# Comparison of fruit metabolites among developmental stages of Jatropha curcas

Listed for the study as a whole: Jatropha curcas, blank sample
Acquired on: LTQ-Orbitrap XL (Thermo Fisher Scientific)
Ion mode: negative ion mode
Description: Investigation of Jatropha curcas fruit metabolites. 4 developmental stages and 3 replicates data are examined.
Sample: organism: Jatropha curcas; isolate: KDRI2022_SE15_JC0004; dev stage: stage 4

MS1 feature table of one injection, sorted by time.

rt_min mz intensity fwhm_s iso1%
45.14 113.024 1.6e5 83 -
45.14 504.308 8.2e4 25 -
45.25 297.152 1.7e5 55 -
45.25 487.290 1.0e5 11 -
45.25 484.274 7.8e4 42 -
45.28 339.199 8.2e4 27 -
45.34 579.282 2.3e5 19 30
45.52 775.547 4.8e5 517 -
45.52 684.467 2.3e5 313 -
45.52 505.255 1.5e5 18 -
45.64 537.326 7.7e4 7 -
45.78 1095.473 1.9e5 19 73
45.78 614.255 7.9e4 19 -
45.81 907.725 1.4e5 21 59
45.93 678.396 1.0e5 115 -
46.02 699.216 1.1e5 72 -
46.17 497.134 1.7e5 12 -
46.17 626.274 7.5e4 12 -
46.20 323.171 3.0e5 11 18
46.20 277.165 1.4e5 11 -
46.20 499.131 1.2e5 11 -
46.25 776.550 2.4e5 475 -
46.37 101.024 1.3e5 85 -
46.40 577.275 8.2e4 7 -
46.43 207.051 7.4e4 21 -
46.55 152.996 7.3e5 9 -
46.55 1263.551 7.8e4 28 -
46.58 1073.798 1.3e5 26 -
46.61 651.188 2.8e5 25 32
46.64 863.446 5.6e5 19 41
46.69 1261.545 3.2e5 26 63
46.69 1181.758 1.1e5 25 76
46.69 1074.800 1.0e5 23 31
46.72 199.042 7.9e4 25 -
46.75 611.282 9.2e4 23 -
46.81 297.152 1.4e5 21 -
46.90 683.463 4.3e5 637 -
46.93 199.044 7.7e4 41 -
46.99 594.961 9.0e4 25 -
47.28 564.329 1.0e5 37 -
47.28 209.055 8.4e4 94 -
47.34 715.220 9.4e4 62 -
47.46 698.213 5.3e5 862 -
47.52 199.044 7.9e4 23 -
47.84 199.041 7.9e4 18 -
47.93 435.250 1.7e5 65 28
47.96 133.014 8.6e4 12 -
48.20 1051.283 2.0e5 901 -
48.43 780.328 1.2e5 34 -
48.46 432.222 1.8e5 30 -
48.55 719.192 2.2e5 413 -
48.67 720.195 7.4e4 53 -
48.76 865.295 2.9e5 211 -
48.79 1181.437 9.6e4 19 -
48.79 473.281 8.2e4 32 -
48.81 993.678 7.5e4 71 -
49.02 892.313 8.3e4 94 -
49.05 199.044 7.6e4 39 -
49.08 311.168 5.6e5 25 17
49.11 953.745 9.1e4 50 -
49.20 739.526 1.3e5 513 -
49.20 755.570 7.7e4 42 -
49.29 555.282 6.4e5 21 24
49.37 699.217 9.8e4 73 -
49.37 444.921 8.0e4 12 -
49.43 866.298 1.1e5 177 -
49.61 279.163 1.1e5 18 -
49.64 1025.770 1.1e5 19 83
49.67 951.751 2.8e5 16 68
49.67 1139.499 1.2e5 14 54
49.79 199.045 7.9e4 50 -
50.32 439.282 2.7e5 32 27
50.32 1392.110 1.4e5 102 -
50.32 756.372 1.4e5 142 -
50.35 453.270 1.9e5 36 23
50.35 449.311 9.2e4 59 -
50.35 678.396 9.0e4 14 -
50.35 1327.046 8.8e4 43 -
50.35 549.256 8.4e4 16 -
50.35 1360.174 8.4e4 16 -
50.38 513.301 1.3e5 23 -
50.41 623.274 1.3e5 27 35
50.44 1393.113 1.2e5 149 56
50.56 1181.435 1.1e5 209 -
50.59 1326.042 8.8e4 48 -
50.80 613.226 8.8e4 99 -
50.80 199.046 8.0e4 41 -
50.86 489.245 7.4e4 50 -
50.89 443.241 1.7e5 149 -
50.89 199.047 8.1e4 34 -
50.95 681.552 1.2e5 132 -
50.95 867.290 1.1e5 50 -
50.98 325.183 8.2e4 47 -
51.13 1058.481 8.7e4 9 46
51.13 755.378 7.5e4 18 -
51.19 641.556 7.9e4 72 -
51.22 996.780 1.2e5 14 26
51.25 1069.796 9.9e4 20 75
51.25 1183.525 7.4e4 20 -
51.31 995.777 1.9e5 16 -
51.34 723.552 4.0e5 146 41
51.34 199.049 8.1e4 20 -
51.40 927.285 8.7e4 105 -
51.61 322.122 2.0e5 913 -
51.64 311.168 2.1e5 36 22
51.79 825.585 2.8e5 394 -
51.82 705.569 3.4e5 261 -
51.82 717.584 7.9e4 42 -
51.85 689.584 3.8e5 365 -
51.85 753.579 1.4e5 109 -
51.85 828.583 8.7e4 80 -
51.88 1321.129 9.2e4 54 -
51.97 865.548 1.1e5 76 -
51.97 853.606 8.6e4 89 -
52.00 754.566 3.6e5 419 -
52.00 1035.835 2.2e5 94 -
52.00 706.574 8.0e4 98 -
52.00 939.564 7.9e4 15 -
52.12 1036.838 1.5e5 136 -
52.28 827.580 1.3e5 176 -
52.31 199.054 7.4e4 20 -
52.43 397.225 6.4e5 24 20
52.43 755.571 8.7e4 73 -
52.49 780.563 1.7e5 336 30
52.52 755.524 7.9e4 116 -
52.58 835.613 2.5e5 196 -
52.64 763.603 1.9e5 133 -
52.64 1284.149 9.8e4 51 -
52.67 680.548 5.6e5 419 -
52.70 826.588 1.6e5 168 -
52.73 1360.173 1.3e5 38 -
52.73 765.554 7.7e4 38 -
52.85 705.541 7.5e4 56 -
53.22 1286.154 7.4e4 53 -
53.25 990.833 1.1e5 20 49
53.43 441.251 1.9e5 29 22
53.43 1068.700 7.8e4 53 -
53.55 1068.657 1.3e5 118 -
53.61 863.556 7.5e4 9 -
53.64 829.543 1.1e5 238 -
53.82 1320.126 7.7e4 33 -
53.85 1139.719 1.7e5 345 -
53.85 1018.710 7.6e4 56 -
53.91 1124.665 1.1e5 154 -
54.03 1349.123 1.8e5 284 -
54.06 717.583 7.6e4 15 -
54.12 163.957 1.4e5 189 -
54.12 939.563 8.7e4 44 -
54.21 485.276 1.0e5 16 -
54.34 755.570 9.8e4 15 -
54.37 935.756 1.2e5 22 -
54.40 199.073 7.3e4 31 -
54.43 1303.966 2.4e5 282 -
54.43 294.182 1.0e5 33 -
54.58 1010.579 9.9e4 142 -
54.82 1125.667 9.2e4 265 -
54.91 199.075 7.5e4 15 -
54.97 993.679 2.0e5 372 -
55.06 992.687 6.5e5 404 -
55.06 863.555 9.0e4 16 -
55.24 1067.699 1.7e5 305 -
55.24 885.551 9.5e4 80 -
55.33 1180.433 3.7e5 611 -
55.37 1140.720 9.9e4 127 -
55.40 1138.717 2.1e5 343 -
55.40 1348.120 1.9e5 147 -
55.40 1001.865 7.6e4 31 -
55.46 939.565 8.0e4 13 -
55.55 937.554 5.4e5 358 -
55.55 1109.854 9.8e4 53 -
55.58 994.683 8.6e4 73 -
55.64 865.547 1.4e5 40 -
55.73 1350.124 1.2e5 89 46
55.85 896.582 7.5e4 31 -
56.06 724.555 9.6e4 66 -
56.09 1423.141 1.2e5 238 -
56.09 1142.675 9.0e4 211 -
56.09 1126.667 8.4e4 11 -
56.18 938.558 3.7e5 343 -
56.21 244.145 7.5e4 20 -
56.40 1199.686 9.2e4 147 -
56.43 1000.863 1.5e5 76 -
56.46 779.560 2.9e5 282 -
56.49 1285.153 1.1e5 22 -
56.55 1121.763 7.5e4 25 -
56.58 1358.168 1.6e5 118 -
56.61 1066.703 3.9e5 340 -
56.67 1302.963 2.5e5 247 -
56.73 1304.968 1.4e5 71 -
56.73 801.529 7.9e4 25 -
56.76 1198.683 1.3e5 11 -
56.76 989.831 1.3e5 13 -
56.76 1422.138 1.1e5 49 -
56.79 999.860 2.0e5 269 -
56.82 1011.573 9.8e4 120 -
